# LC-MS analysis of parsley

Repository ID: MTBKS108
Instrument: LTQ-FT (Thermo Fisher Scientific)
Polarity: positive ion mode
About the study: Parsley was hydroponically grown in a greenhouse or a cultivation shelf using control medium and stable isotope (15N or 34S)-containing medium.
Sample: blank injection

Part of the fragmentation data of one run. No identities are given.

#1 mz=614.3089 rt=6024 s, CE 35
m/z 357.1256;6|415.2953;15|553.5391;8|558.4643;9|567.6341;19|568.8402;7|577.7501;7|595.6309;31|596.5175;26|597.4016;100.

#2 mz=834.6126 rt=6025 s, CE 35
m/z 265.0666;4|309.2603;4|441.2348;5|547.2999;6|591.2544;7|635.2547;100|636.2971;21|816.7828;6|817.4070;16|818.2816;9.

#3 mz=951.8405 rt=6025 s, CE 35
m/z 431.1880;10|448.9285;3|683.5493;6|697.5760;21|701.4189;14|702.3578;4|933.8962;5|934.7042;7|935.9050;100|936.9957;30.

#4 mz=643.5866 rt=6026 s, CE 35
m/z 283.2457;12|312.3701;21|335.3408;17|371.3016;13|583.5605;12|596.6572;24|597.3489;25|624.7504;58|625.5524;100|626.4185;25.

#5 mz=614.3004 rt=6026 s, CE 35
m/z 282.9999;11|315.0292;10|358.1864;9|415.3793;23|557.3199;10|558.3310;12|567.6448;18|595.4315;30|596.4581;50|597.4297;100.

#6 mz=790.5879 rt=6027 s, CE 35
m/z 459.4093;7|485.2331;6|503.2035;6|591.2656;100|729.3308;8|744.7083;7|747.3869;7|771.5581;15|772.8071;45|773.5870;43.

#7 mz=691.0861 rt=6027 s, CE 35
m/z 433.1477;21|473.6580;15|531.0619;20|595.4374;21|616.2833;19|644.5234;29|654.2939;21|667.0254;16|672.5295;100|673.6483;42.

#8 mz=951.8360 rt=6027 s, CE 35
m/z 431.1410;12|432.1732;6|698.0905;12|698.8918;18|699.7231;8|702.4039;11|935.1268;5|936.1699;21|936.8903;100|937.8340;32.

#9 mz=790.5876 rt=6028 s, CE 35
m/z 397.2266;6|503.3626;7|547.1944;7|591.3519;100|657.5755;5|733.0376;6|743.7390;5|771.8849;12|772.6693;11|773.4359;45.

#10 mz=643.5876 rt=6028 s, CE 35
m/z 312.3043;23|415.1944;17|585.5943;16|593.1807;15|596.6412;28|597.3348;26|607.4960;18|624.5743;71|625.5477;100|626.5797;29.

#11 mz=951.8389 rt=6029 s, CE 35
m/z 431.1901;15|449.2046;6|472.1613;3|697.6430;24|698.7516;4|701.4958;18|933.7403;3|935.3182;31|935.9479;100|936.9763;32.

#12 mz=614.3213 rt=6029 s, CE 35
m/z 283.2819;11|415.2552;30|558.5506;13|567.6140;17|568.4044;11|569.5364;12|577.5167;12|595.4114;56|596.5967;62|597.4377;100.

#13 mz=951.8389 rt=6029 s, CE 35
m/z 431.2063;12|432.2452;10|697.7996;10|698.7295;15|702.5484;15|907.4461;5|934.9163;6|936.0707;34|936.8950;100|937.9856;38.

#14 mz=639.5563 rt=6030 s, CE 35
m/z 311.2997;8|369.2763;15|371.2619;23|387.2486;10|389.3959;61|407.0877;38|593.2260;7|611.7072;30|620.7022;31|621.5198;100.

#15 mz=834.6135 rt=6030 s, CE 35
m/z 309.0722;12|353.0686;7|441.1921;8|503.3570;8|591.2557;8|635.2477;100|773.6913;7|816.0285;15|816.8137;9|817.4963;21.

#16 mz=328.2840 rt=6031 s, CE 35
m/z 131.0009;6|144.9650;6|155.0738;4|250.2258;8|282.2468;63|292.2642;7|299.2364;7|300.2325;7|309.3537;20|310.2892;100.

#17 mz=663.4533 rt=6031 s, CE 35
m/z 481.3564;18|495.2848;8|551.3031;48|603.7639;3|607.4050;100|644.6804;7|645.6087;7.

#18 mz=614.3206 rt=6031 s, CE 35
m/z 357.1253;7|415.2586;29|509.4682;9|553.3482;11|558.4946;9|567.6141;21|577.7427;8|595.4744;43|596.5386;44|597.3254;100.

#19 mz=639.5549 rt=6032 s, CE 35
m/z 369.3441;18|371.2739;27|387.2154;13|389.3037;69|406.3934;16|407.0057;33|583.2471;7|611.5518;32|620.8807;48|621.5956;100.

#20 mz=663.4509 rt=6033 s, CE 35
m/z 481.3930;15|495.4725;6|551.3968;48|603.3825;3|607.3983;100|644.5624;5|645.4877;10.

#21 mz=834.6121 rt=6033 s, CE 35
m/z 309.1675;7|371.3400;4|397.0471;4|591.4015;8|635.2913;100|788.8393;4|789.7609;7|815.8934;15|816.7616;22|817.4634;13.

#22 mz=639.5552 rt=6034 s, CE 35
m/z 283.3560;10|369.3345;18|371.2430;27|389.2233;82|406.4750;22|407.0886;38|611.5050;28|620.5698;30|621.5012;100|622.5525;10.

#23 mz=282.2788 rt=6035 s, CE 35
m/z 109.0982;5|111.0931;5|135.1259;7|149.1356;10|163.0979;8|177.2018;6|191.0937;5|198.1617;5|247.1743;92|265.1795;100.

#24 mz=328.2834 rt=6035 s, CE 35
m/z 123.0990;5|129.0043;5|130.9190;6|145.0721;5|250.3044;7|282.2701;78|292.3293;6|300.2971;5|310.3219;100|311.2856;5.

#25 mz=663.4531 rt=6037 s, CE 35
m/z 481.3407;12|482.3866;2|495.3967;7|551.4341;51|605.5848;3|606.8565;10|607.4882;100|644.6765;7|645.7164;6.

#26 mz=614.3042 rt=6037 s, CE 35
m/z 221.0580;6|309.0660;6|357.1266;8|415.3441;100|525.2828;6|567.5799;13|578.4208;8|595.4726;30|596.4629;32|597.3455;60.

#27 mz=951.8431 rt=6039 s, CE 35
m/z 431.1904;11|448.9731;3|697.6769;18|701.6615;5|851.9274;3|909.0661;3|932.8242;5|933.5135;5|934.6027;4|935.8477;100.

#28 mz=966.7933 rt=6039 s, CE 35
m/z 431.1097;100|697.6694;66|737.3056;61|738.3086;30|739.6961;46|909.9311;31|947.8054;79|948.8149;89|949.8386;98|951.0012;63.

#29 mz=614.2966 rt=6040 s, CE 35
m/z 221.1672;5|283.2229;7|415.3059;100|557.4421;5|558.4107;5|568.4456;6|595.4791;20|596.1611;13|596.7650;20|597.3848;30.

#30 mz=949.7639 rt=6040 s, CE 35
m/z 431.2069;9|465.3284;4|587.6005;5|682.8525;4|697.6056;17|868.4867;4|905.6631;7|933.7029;4|935.2341;36|935.9548;100.

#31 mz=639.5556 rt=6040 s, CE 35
m/z 282.2952;39|371.3809;29|389.3335;100|406.7445;51|407.8323;23|594.6683;53|611.6258;53|612.5789;30|621.5537;91|622.4897;95.

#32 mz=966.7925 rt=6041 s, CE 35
m/z 431.1514;68|635.7399;24|672.0432;24|739.6205;42|767.4979;30|909.8686;35|947.8116;67|948.9131;100|949.9600;72|950.9501;33.

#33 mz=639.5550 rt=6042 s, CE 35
m/z 282.2997;26|369.2960;19|371.3415;21|389.3218;77|390.3180;20|406.8680;55|594.5648;22|611.5087;52|621.5357;100|622.5284;54.

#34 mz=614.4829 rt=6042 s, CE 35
m/z 221.1548;4|265.1793;3|309.1661;3|327.3041;5|371.2028;5|415.2666;100|567.5779;4|595.4913;8|596.5905;16|597.4553;32.

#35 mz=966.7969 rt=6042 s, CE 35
m/z 431.1555;30|683.3094;29|737.4469;26|751.7427;27|755.5037;20|756.5593;26|947.7918;100|948.9285;75|949.9611;44|950.8196;38.

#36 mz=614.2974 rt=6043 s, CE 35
m/z 221.0827;3|265.0343;3|308.9842;4|397.3703;3|415.3814;100|558.5486;3|567.5289;6|595.4875;20|596.4433;12|597.2165;24.

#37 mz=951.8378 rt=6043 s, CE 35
m/z 431.0348;15|449.2495;4|451.2122;4|697.6199;10|701.4902;20|831.4370;4|933.4650;4|934.7183;7|935.8618;100|936.9126;32.

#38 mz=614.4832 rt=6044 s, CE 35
m/z 221.0335;3|265.1622;3|327.2269;3|371.1706;3|397.1577;2|415.3293;100|567.5084;3|595.5040;5|596.4952;9|597.3537;26.

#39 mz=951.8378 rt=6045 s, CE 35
m/z 430.9716;19|433.2017;7|448.9762;6|697.5829;27|701.6338;15|893.8104;4|932.7200;10|933.5989;11|935.2466;40|936.0052;100.

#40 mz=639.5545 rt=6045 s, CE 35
m/z 282.3226;32|369.1841;19|371.2991;28|388.7268;22|389.3513;86|407.0060;59|594.7682;31|611.5536;48|621.5576;100|622.5786;64.

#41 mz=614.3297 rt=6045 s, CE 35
m/z 327.2267;3|371.2311;3|415.3857;100|557.5718;3|567.6129;4|568.6013;3|577.5939;4|595.5738;12|596.3693;14|597.3375;30.

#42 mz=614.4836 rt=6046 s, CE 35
m/z 221.1220;2|283.2836;3|309.1513;5|327.2279;6|371.3146;5|415.3056;100|567.6491;3|595.5504;14|596.5979;9|597.4017;24.

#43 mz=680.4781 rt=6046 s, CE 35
m/z 445.5104;7|564.7535;8|595.6352;10|605.3844;17|621.5623;18|634.3453;8|652.4160;10|661.5581;100|662.5490;97|664.1472;9.

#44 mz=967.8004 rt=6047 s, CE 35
m/z 447.1715;17|669.7164;14|697.8052;16|698.8904;23|909.7886;18|930.9574;15|932.4774;21|948.9025;100|949.8680;82|950.8100;70.

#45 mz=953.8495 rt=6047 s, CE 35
m/z 431.1851;5|432.2540;6|433.1357;8|684.4822;5|697.7896;6|698.5831;13|702.5696;10|935.8179;10|936.8643;100|937.9551;21.

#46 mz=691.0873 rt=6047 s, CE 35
m/z 401.3129;43|527.3177;51|533.4103;17|628.5740;16|633.6899;17|645.4459;23|646.1225;22|655.2495;28|672.6543;100|673.5627;93.

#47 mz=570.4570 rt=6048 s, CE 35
m/z 177.0688;4|283.0435;2|327.2661;3|371.2378;100|513.3924;5|514.5619;3|524.3592;3|551.5236;6|552.5823;17|553.4394;42.

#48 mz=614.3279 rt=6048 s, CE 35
m/z 221.1091;4|283.1644;3|309.0950;5|327.3339;3|415.3446;100|567.5527;8|568.5012;4|595.5239;25|596.4859;22|597.4095;20.

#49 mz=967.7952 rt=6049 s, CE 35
m/z 685.1699;18|698.7626;18|738.9172;18|740.6694;17|753.5822;15|904.7431;16|939.4223;19|949.0009;100|950.0342;54|951.0952;20.

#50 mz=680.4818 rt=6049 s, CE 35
m/z 329.0033;13|400.4664;12|534.6503;10|605.8246;9|619.3141;18|634.4013;17|643.9130;11|661.5637;100|662.4280;89|663.5057;10.

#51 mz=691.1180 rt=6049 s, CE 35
m/z 327.1544;18|439.1692;17|527.4822;39|532.4213;13|574.5745;24|633.5987;16|654.7609;21|672.6277;100|673.5103;56|683.0352;14.

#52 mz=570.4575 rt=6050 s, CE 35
m/z 177.0578;2|221.1227;2|327.3179;3|371.2259;100|513.3826;5|525.3412;2|551.7278;9|552.6534;10|553.2919;33.

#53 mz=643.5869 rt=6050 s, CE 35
m/z 335.3146;11|415.1521;68|416.3830;13|586.0017;11|589.5016;9|596.8795;22|597.6871;17|624.6661;51|625.5627;100|626.5204;13.

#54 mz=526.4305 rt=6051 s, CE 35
m/z 315.1254;6|327.2680;34|465.4767;3|468.5707;4|480.3467;4|485.2582;3|493.8821;4|495.3126;6|508.8134;59|509.4319;100.

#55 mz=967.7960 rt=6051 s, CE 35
m/z 636.6621;16|698.5248;25|738.4760;28|740.6102;16|742.6660;14|822.8383;15|909.4549;17|948.9551;100|949.8579;46|950.8802;38.

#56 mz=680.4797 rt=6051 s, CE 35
m/z 340.7917;7|493.5612;9|590.0054;7|606.5366;14|619.0687;9|622.6163;11|634.7015;7|636.6608;10|661.6574;100|662.6054;55.

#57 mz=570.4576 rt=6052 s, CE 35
m/z 177.0782;3|221.0848;3|265.1832;3|283.2507;4|371.2422;100|513.4809;5|551.5980;6|552.5416;7|553.2500;31.

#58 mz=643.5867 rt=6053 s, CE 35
m/z 335.3859;32|392.3596;25|408.9928;30|415.2869;84|416.2718;28|597.3759;36|607.4366;21|624.6785;52|625.4682;100|626.5076;32.

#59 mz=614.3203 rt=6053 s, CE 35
m/z 176.9353;5|221.0382;5|415.2082;100|558.4636;8|564.1926;6|567.8702;12|579.0506;5|595.4443;43|596.4784;34|597.3054;31.

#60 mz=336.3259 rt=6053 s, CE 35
m/z 184.1593;4|205.0879;4|224.2491;4|226.1992;5|238.2506;4|240.2215;6|254.2808;4|301.2893;51|318.2277;13|319.3621;100.

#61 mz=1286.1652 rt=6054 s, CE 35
m/z 704.6938;54|971.8484;77|987.4088;99|998.1985;48|1063.8317;64|1110.4829;100|1151.6770;65|1182.3843;88|1226.1664;47|1240.2864;81.

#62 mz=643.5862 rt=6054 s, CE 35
m/z 264.9824;9|410.0061;15|415.3051;53|416.2936;10|596.9389;29|597.7390;12|607.6362;13|624.7200;41|625.5518;100|626.6224;16.

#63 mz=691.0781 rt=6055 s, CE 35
m/z 327.3021;24|401.4240;48|527.2584;36|616.3652;23|620.6702;25|633.7473;27|646.6932;39|655.1216;46|672.5974;100|673.4961;60.

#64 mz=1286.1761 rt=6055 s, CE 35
m/z 762.8713;32|764.5117;32|879.0400;47|1006.4657;65|1036.5541;100|1182.1615;41|1213.0220;32|1240.7778;37|1268.7119;42|1282.4346;32.

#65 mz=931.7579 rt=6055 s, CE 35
m/z 621.4673;71|739.7765;71|843.7986;38|871.7313;100|873.6505;44|884.9584;44|886.8134;41|895.8983;44|913.0820;42|913.9863;60.

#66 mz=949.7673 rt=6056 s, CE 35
m/z 679.0075;42|696.7944;50|817.5214;40|848.9692;39|889.9410;48|905.3420;45|930.8142;46|931.7097;100|932.7876;41|933.9565;52.

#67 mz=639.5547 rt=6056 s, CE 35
m/z 283.1952;7|369.2454;10|371.2658;32|388.7093;11|389.3930;67|407.0344;39|603.3917;7|611.5060;32|621.0187;46|621.6865;100.

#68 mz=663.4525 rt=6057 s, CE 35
m/z 495.3478;5|551.3096;46|607.3748;100|608.1041;2|644.5629;6|645.5198;7.

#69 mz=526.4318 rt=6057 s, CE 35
m/z 177.1053;3|221.0388;3|327.2823;100|508.7177;23|509.4059;69.

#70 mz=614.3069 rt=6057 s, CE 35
m/z 309.1740;8|327.2593;8|415.2488;100|567.4058;13|568.4931;16|569.4698;10|577.5350;7|595.5043;50|596.7011;36|597.4778;19.

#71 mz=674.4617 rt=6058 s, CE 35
m/z 264.8980;16|306.1903;16|460.3137;19|461.1919;13|532.1354;13|613.7759;13|628.8157;15|655.8931;100|656.7713;79|657.4955;13.

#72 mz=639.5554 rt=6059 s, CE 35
m/z 369.2604;15|371.3075;27|387.2087;13|389.3254;60|406.3143;9|406.9849;36|583.4368;9|611.5964;33|620.6852;27|621.5218;100.

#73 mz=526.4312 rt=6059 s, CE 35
m/z 221.0405;2|327.3054;100|507.4731;3|508.6023;12|509.3652;53.

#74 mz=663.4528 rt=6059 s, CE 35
m/z 481.4379;3|495.3499;7|551.4058;49|607.4158;100|644.8377;7|645.8215;4.

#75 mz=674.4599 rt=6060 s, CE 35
m/z 288.8326;21|571.3624;38|586.7067;25|600.7281;21|615.7524;22|627.8405;39|628.7610;37|641.9632;27|655.7242;67|656.7144;100.

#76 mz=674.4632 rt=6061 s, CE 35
m/z 374.9067;16|450.6537;24|501.6786;21|606.7400;13|616.0262;16|627.6417;25|628.6126;18|645.9937;14|655.5250;100|656.4152;88.

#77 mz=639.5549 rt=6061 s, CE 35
m/z 369.3071;12|371.2257;22|387.3113;11|389.3002;59|406.3987;9|407.0000;35|583.4313;12|611.5452;33|620.9044;35|621.7304;100.

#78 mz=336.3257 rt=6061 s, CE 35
m/z 120.9629;10|175.1434;9|219.2163;10|224.0497;8|240.2389;10|254.2458;8|294.1359;7|294.9129;12|301.3282;100|318.3323;35.

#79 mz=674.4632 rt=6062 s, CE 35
m/z 417.4344;16|563.7062;15|599.8937;37|617.5760;36|629.1704;27|631.4554;23|639.6320;16|656.7168;85|657.6492;100|658.6702;24.

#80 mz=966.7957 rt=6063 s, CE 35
m/z 431.2397;55|449.1927;34|737.4764;54|739.6920;42|755.6948;28|905.6530;32|947.7786;62|948.7839;100|949.9675;69|950.9653;35.

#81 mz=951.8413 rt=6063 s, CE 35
m/z 431.1302;10|433.2131;3|683.3147;5|697.6818;12|701.4122;19|933.5222;6|934.5151;4|935.8829;100|936.8823;27|951.8387;7.

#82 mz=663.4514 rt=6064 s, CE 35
m/z 481.4905;4|495.2481;5|551.3719;50|603.6270;3|607.3842;100|644.7995;7|645.6054;5.

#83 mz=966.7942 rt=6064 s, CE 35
m/z 431.2243;42|683.6076;26|697.5883;34|737.4380;45|739.5024;29|779.7072;25|947.6560;100|948.7842;56|950.0381;51|950.9991;30.

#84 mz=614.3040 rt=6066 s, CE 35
m/z 221.0300;6|283.3217;7|327.2405;7|415.2742;100|567.4610;10|568.4009;7|569.3547;6|595.4466;44|596.3673;32|597.3297;64.

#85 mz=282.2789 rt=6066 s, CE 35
m/z 109.0412;5|135.0569;5|149.1097;8|156.1414;5|163.1519;9|184.1270;4|191.2033;5|198.2002;6|247.1959;86|265.1470;100.

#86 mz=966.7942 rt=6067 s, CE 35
m/z 431.1599;48|697.4218;20|737.6383;24|739.5955;65|740.7667;24|920.9788;19|947.7136;100|948.6111;60|950.1065;53|951.0533;34.

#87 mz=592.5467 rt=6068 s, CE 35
m/z 320.2982;2|330.3705;9|574.0831;14|574.7375;100|575.7130;12.

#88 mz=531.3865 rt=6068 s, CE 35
m/z 349.2623;100|350.3400;9|473.3181;7|474.8996;3|486.5001;3|487.6548;4|499.1993;3|512.5516;6|513.4507;21|514.5336;4.

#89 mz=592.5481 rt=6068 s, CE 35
m/z 330.3625;8|574.5942;100|575.6368;10.

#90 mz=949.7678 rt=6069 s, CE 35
m/z 431.1157;16|449.0613;4|472.3784;5|683.7766;4|697.7883;11|701.5628;12|910.0024;4|933.3499;11|934.8240;14|935.8785;100.

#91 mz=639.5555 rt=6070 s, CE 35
m/z 282.3411;50|369.3393;21|371.2872;30|389.4193;75|406.8217;54|407.7734;20|594.6889;52|611.6650;32|621.5313;100|622.5640;55.

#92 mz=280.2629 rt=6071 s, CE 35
m/z 149.1575;4|163.0497;4|165.1021;3|170.1141;3|175.1901;3|179.1903;3|198.1967;3|210.2489;2|245.1962;56|263.1864;100.

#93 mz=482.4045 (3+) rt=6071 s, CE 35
m/z 177.1028;2|253.3796;2|283.1451;100|463.4026;3|464.6024;13|465.2530;88.

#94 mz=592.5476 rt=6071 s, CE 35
m/z 330.3447;9|331.3673;3|574.6613;100|575.6878;47|576.7805;4.

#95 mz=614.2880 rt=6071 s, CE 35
m/z 327.2594;10|371.2555;12|415.2662;100|483.3537;10|567.5781;14|568.4844;13|577.6417;11|595.4745;81|596.6078;74|597.4768;52.

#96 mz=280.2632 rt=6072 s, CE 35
m/z 121.0619;2|134.9743;3|149.1464;4|165.1047;4|175.1318;3|179.0930;3|184.1216;5|221.1553;2|245.2055;48|263.1824;100.

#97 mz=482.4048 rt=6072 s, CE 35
m/z 283.1895;100|464.4944;11|465.1812;91.

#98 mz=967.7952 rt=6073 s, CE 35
m/z 432.1587;35|714.0479;27|738.3430;21|752.5282;22|767.4895;29|905.8121;22|948.8997;100|949.8525;65|951.0654;63|952.0806;29.

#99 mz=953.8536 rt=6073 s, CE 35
m/z 431.1379;6|432.1769;6|683.9153;6|697.7560;6|698.6587;13|702.4639;8|936.2047;36|936.9193;100|937.9706;30|953.8533;14.

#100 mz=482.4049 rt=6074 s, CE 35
m/z 177.0602;2|283.1020;100|465.1185;92.
